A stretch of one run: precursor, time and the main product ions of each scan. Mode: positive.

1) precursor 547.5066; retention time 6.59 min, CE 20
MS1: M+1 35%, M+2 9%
strong (>30%): 547.5087
weak (<5%): 135.1189 139.0394 139.0820 152.1147 153.0856 153.0983 163.1134 183.0973 195.1401 211.1369 239.1527 281.2216 299.8918 351.2661 365.3005 422.3842 439.8177

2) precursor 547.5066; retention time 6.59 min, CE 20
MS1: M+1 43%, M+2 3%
strong (>30%): 547.5029
weak (<5%): 105.0892 107.0833 111.0026 209.1290 225.1409 253.1782 255.1777 295.2157 309.2491 323.2597 338.2921 360.0883 365.3035 380.3282 435.3764 449.3977 493.0980

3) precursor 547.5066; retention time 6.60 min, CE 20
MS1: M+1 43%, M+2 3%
strong (>30%): 547.5080
weak (<5%): 111.0105 121.0920 135.1134 139.0400 142.1649 184.1084 211.1350 219.1433 239.1547 303.3312 307.2737 309.2502 331.2741 364.7323 379.3224 407.3709 435.0247

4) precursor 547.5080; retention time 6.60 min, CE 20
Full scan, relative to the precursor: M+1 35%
strong (>30%): 547.5079
weak (<5%): 111.0030 111.0440 119.0836 121.1002 123.0847 125.0592 126.0246 139.0455 160.9191 184.1203 223.1210 239.1638 267.1905 351.2931 376.9540 393.3230 491.4554

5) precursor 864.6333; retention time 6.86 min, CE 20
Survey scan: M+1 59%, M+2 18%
strong (>30%): 264.0642 266.0864 864.6255
medium (5-30%): 109.0991 121.0984 207.0727 232.0435 260.1108 262.9079 265.0623 265.0775 268.0904 278.0869 296.2475 304.1021 320.1332 387.1744 524.3065

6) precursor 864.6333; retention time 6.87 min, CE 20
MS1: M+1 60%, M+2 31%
strong (>30%): 264.0679 266.0839 864.6399
medium (5-30%): 109.0987 180.1904 206.0563 264.0282 265.0622 265.0767 267.0867 268.0894 290.0812 320.1213 779.6145
weak (<5%): 149.1275 206.0674 415.2242 524.3306

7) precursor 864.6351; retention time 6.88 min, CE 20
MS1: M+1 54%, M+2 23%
strong (>30%): 264.0695 266.0838 864.6322
medium (5-30%): 149.1321 163.1446 206.0471 207.0682 265.0634 265.0793 267.0895 278.0830 328.1566 332.1175 388.1990 456.2453 457.2446 526.3553 815.5739

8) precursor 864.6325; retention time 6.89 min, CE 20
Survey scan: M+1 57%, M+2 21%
strong (>30%): 264.0689 266.0834
medium (5-30%): 107.0862 109.1039 121.1007 137.1274 149.1282 204.0486 206.0596 232.0441 258.0938 265.0663 267.0904 318.1176 320.1292 356.1607 524.3159 587.4197

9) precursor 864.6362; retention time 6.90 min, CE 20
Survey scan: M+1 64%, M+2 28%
strong (>30%): 264.0662 266.0773 266.0912 864.6266
medium (5-30%): 105.0592 204.0452 205.0552 206.0619 265.0716 267.0780 389.2067 504.3136
weak (<5%): 135.1175 137.1292 149.1263 204.0591 267.0887

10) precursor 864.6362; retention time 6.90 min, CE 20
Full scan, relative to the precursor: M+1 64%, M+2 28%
strong (>30%): 264.0665 266.0715 266.0872
medium (5-30%): 123.1162 135.1180 145.1059 147.1157 160.8969 221.0799 227.1353 232.0506 265.0738 267.0797 320.1398 380.1885 484.2876 832.5906 864.6410

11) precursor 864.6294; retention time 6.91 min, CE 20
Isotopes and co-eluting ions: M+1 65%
strong (>30%): 137.1221 264.0687 266.0686 266.0854 267.0902 320.1190 864.6330
medium (5-30%): 121.0979 149.1319 182.0648 232.0455 252.0480 260.1077 265.0668 265.0814 409.3890 456.2488 644.5430

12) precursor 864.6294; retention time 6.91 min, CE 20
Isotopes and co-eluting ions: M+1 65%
strong (>30%): 264.0680 266.0820
medium (5-30%): 119.0759 135.1099 135.1251 177.1622 265.0554 265.0742 267.0851 267.1998 268.0823 320.1283 388.1806 401.1816 456.2662 469.2558 524.3225 660.4490

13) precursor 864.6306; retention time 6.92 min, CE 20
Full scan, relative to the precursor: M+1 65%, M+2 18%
strong (>30%): 264.0670 266.0777 266.0922 864.6291
medium (5-30%): 121.0952 149.1334 204.0380 265.0666 265.0881 267.0865 268.0769 272.1403 319.1167 339.2946 422.2325 456.2502 640.2366 832.6094

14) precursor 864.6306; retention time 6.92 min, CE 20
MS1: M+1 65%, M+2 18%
strong (>30%): 264.0699 266.0833 267.0895 864.6258
medium (5-30%): 109.0970 149.1252 163.1438 204.0436 206.0586 232.0358 265.0689 266.0985 388.2001 442.2638 479.5685 568.4120 591.3603 833.6148

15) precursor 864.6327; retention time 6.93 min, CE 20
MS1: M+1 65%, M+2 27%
strong (>30%): 264.0709 266.0794
medium (5-30%): 109.1064 204.0363 206.0622 248.3128 264.0528 265.0665 266.0961 267.0750 267.0921 278.0968 304.0840 340.1690 456.2621 523.3229 674.4996 864.6229

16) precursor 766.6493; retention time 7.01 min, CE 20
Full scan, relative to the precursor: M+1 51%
strong (>30%): 109.0973 151.0741 189.0917 191.1061
medium (5-30%): 107.0816 109.1030 137.1224 149.1232 151.0606 152.0735 163.1457 189.1613 190.0901 191.0966 192.1116 203.1180 205.1282 325.2140

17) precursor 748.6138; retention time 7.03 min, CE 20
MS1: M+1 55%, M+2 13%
strong (>30%): 189.0912
medium (5-30%): 163.1429 190.0942 193.7803 255.1492 488.3656

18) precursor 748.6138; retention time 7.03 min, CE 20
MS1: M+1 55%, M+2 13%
strong (>30%): 189.0904
medium (5-30%): 151.0787 190.0916 613.4793
weak (<5%): 123.1162 163.1444

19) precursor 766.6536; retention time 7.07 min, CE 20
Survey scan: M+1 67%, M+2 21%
strong (>30%): 149.1320 151.0733 151.0791 175.1537 189.0915 192.1759 193.1847 205.1276
medium (5-30%): 120.0920 121.1029 135.1177 161.1369 163.1507 191.1097 217.1173 231.2063 749.6144 750.6218

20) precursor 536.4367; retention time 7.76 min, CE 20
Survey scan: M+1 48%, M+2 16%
strong (>30%): 105.0685 109.1002 119.0894 121.1048 133.1039 145.1039 146.1033 147.1165 157.1027 159.1148 161.1297 171.1177 173.1346 175.1482 177.1632 183.1221 185.1308 444.3838

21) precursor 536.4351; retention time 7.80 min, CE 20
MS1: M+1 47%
strong (>30%): 107.0842 119.0849 121.1010 133.0980 147.1159 159.1182 171.1074 171.1228 182.1054 197.1338 211.1531 444.3830
medium (5-30%): 120.0889 145.0992 161.1340 223.1536 265.2003 444.3464

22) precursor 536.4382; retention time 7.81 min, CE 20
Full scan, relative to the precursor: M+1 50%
strong (>30%): 107.0881 109.1005 119.0864 121.0983 133.0979 133.1045 145.1042 157.1007 169.1000 171.1156 173.1353 197.1318 203.1822 239.1849 240.1906 255.2108 445.3675 445.3867

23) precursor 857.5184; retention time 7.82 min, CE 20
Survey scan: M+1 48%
strong (>30%): 857.5193
medium (5-30%): 855.5112
weak (<5%): 184.0747 246.0307 246.0470 310.0023 311.9404 311.9990 312.0876 380.0832 442.4585 447.1968 558.9456 559.4963 561.4890 572.3246 682.6524 855.4484

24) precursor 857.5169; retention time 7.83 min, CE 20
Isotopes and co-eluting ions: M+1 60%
strong (>30%): 857.5178
medium (5-30%): 855.5121
weak (<5%): 184.0798 244.0348 246.0404 247.0264 314.0323 314.0887 314.1044 340.2190 353.0835 365.0422 378.0811 380.0676 381.0811 477.9502 569.4778 839.7115

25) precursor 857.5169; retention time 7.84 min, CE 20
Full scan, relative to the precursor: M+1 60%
strong (>30%): 857.5262
medium (5-30%): 855.5137
weak (<5%): 175.9838 199.1470 203.1025 244.0377 245.1525 246.0404 310.0144 314.1137 448.2282 461.1699 532.0153 583.2520 834.2977

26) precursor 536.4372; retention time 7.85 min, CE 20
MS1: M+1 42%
strong (>30%): 107.0849 121.1019 133.0980 145.1068 183.1210 199.1431
medium (5-30%): 146.1061 161.1378 172.1208 173.1350 197.1290 209.1332 239.1787 253.1933 263.1871 322.2426 400.2967 444.3796

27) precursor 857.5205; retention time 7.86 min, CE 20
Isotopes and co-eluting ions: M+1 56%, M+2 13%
strong (>30%): 857.5154
medium (5-30%): 244.0320 855.5240
weak (<5%): 203.1035 244.0448 246.0342 310.0066 312.1043 313.0201 313.0984 314.0847 314.1017 441.0635 442.0539 548.1779 665.7415 841.0051 855.4667

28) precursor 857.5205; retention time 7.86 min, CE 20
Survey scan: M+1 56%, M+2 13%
strong (>30%): 857.5166
medium (5-30%): 855.5092
weak (<5%): 177.9755 245.0386 246.0380 312.0089 312.0238 312.0808 312.0948 314.1100 449.1367 555.2696 576.5089 672.5834 747.5135 790.7155 840.5489 841.3041

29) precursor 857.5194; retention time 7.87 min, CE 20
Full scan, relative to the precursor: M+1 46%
strong (>30%): 857.5197
medium (5-30%): 855.5094
weak (<5%): 106.0436 244.0380 246.0336 312.0131 312.0977 312.9680 365.1225 378.0820 381.0658 381.1751 382.1691 527.3519 567.5725 840.3891

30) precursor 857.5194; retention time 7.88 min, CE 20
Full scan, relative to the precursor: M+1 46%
strong (>30%): 857.5220
medium (5-30%): 855.5020 855.5363
weak (<5%): 136.1529 175.9841 243.9876 246.0382 246.0522 311.9956 312.0204 312.1111 314.0885 382.1726 428.3835 449.2036 484.2836 634.8458 771.6353

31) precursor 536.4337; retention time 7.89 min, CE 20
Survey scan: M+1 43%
strong (>30%): 119.0883 143.0860 147.1185 159.1219 171.1128 203.1806 211.1539 444.3701 445.3777
medium (5-30%): 107.0891 121.0992 123.1201 171.1218 195.1196 222.1399 225.1793 241.1978 254.2047

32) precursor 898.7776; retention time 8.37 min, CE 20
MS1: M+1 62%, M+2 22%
strong (>30%): 597.4869 601.5155 603.5229 604.5497 898.7709
medium (5-30%): 121.1027 123.1180 261.2129 317.2516 598.4811 599.4782 599.5115 602.5211 602.5528 605.9930 625.5222 881.7579 882.7443

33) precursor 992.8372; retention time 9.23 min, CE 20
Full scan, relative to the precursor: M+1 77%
strong (>30%): 107.0907 109.1028 121.0994 123.1162 147.1192 151.0766 152.0833 162.1376 163.1465 174.1372 189.0903 217.1951 229.1257 747.6073 748.6242
medium (5-30%): 149.1337 297.2657 315.2944

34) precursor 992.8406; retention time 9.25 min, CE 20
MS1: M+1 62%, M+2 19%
strong (>30%): 109.0999 123.1198 135.1087 149.1318 151.0730 229.2355 747.6119 748.5781
medium (5-30%): 109.1062 133.1060 150.1350 161.1281 161.1373 178.1698 191.0979 215.1783 249.1625 748.6315

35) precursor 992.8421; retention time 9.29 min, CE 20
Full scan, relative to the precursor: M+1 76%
strong (>30%): 123.1200 149.1317 151.0748 177.1684 747.6052 748.6065
medium (5-30%): 121.0996 123.1115 135.1219 136.1280 147.1188 161.1279 175.1549 191.1112 203.1746 229.1239 229.1896 239.1759

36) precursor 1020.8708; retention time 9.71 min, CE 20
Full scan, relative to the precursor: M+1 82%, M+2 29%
strong (>30%): 149.1315 151.0737
medium (5-30%): 109.1070 121.1058 123.1154 135.1185 151.0870 175.1483 187.1504 189.0945 189.1656 191.1161 201.1631 202.1682 229.1149 229.1282 395.3566 748.6010

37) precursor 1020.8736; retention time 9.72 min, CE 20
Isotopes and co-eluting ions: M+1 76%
strong (>30%): 109.1010 149.1303 151.0758 191.1035 192.1152 678.4995 747.6105 748.6068
medium (5-30%): 119.0883 121.0977 121.1048 122.0997 123.1187 135.1201 148.1202 163.1490 543.4633 749.6086

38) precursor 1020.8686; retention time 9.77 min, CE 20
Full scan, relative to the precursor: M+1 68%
strong (>30%): 105.0711 109.1043 149.1354 151.0803 747.6052 748.5897
medium (5-30%): 121.0927 133.1051 163.1474 175.1498 177.1585 177.1727 189.1703 201.1627 229.2003 377.3311 419.3168 531.4766

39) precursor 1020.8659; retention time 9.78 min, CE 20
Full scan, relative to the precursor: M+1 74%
strong (>30%): 131.0826 151.0741
medium (5-30%): 123.1182 135.1219 149.1379 163.0838 163.1473 177.1644 191.1836 203.1849 205.1951 218.1223 229.1250 241.1872 297.2520 598.4738 747.5938 748.5784

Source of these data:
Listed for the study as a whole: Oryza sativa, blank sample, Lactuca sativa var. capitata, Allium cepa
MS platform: Waters Xevo G2 Q-Tof
Sample: cultivar: Fresh orange; tissue: leaf, stem; organism: Helianthus annuus; growth med: soil (promix and vermiculite)
Project: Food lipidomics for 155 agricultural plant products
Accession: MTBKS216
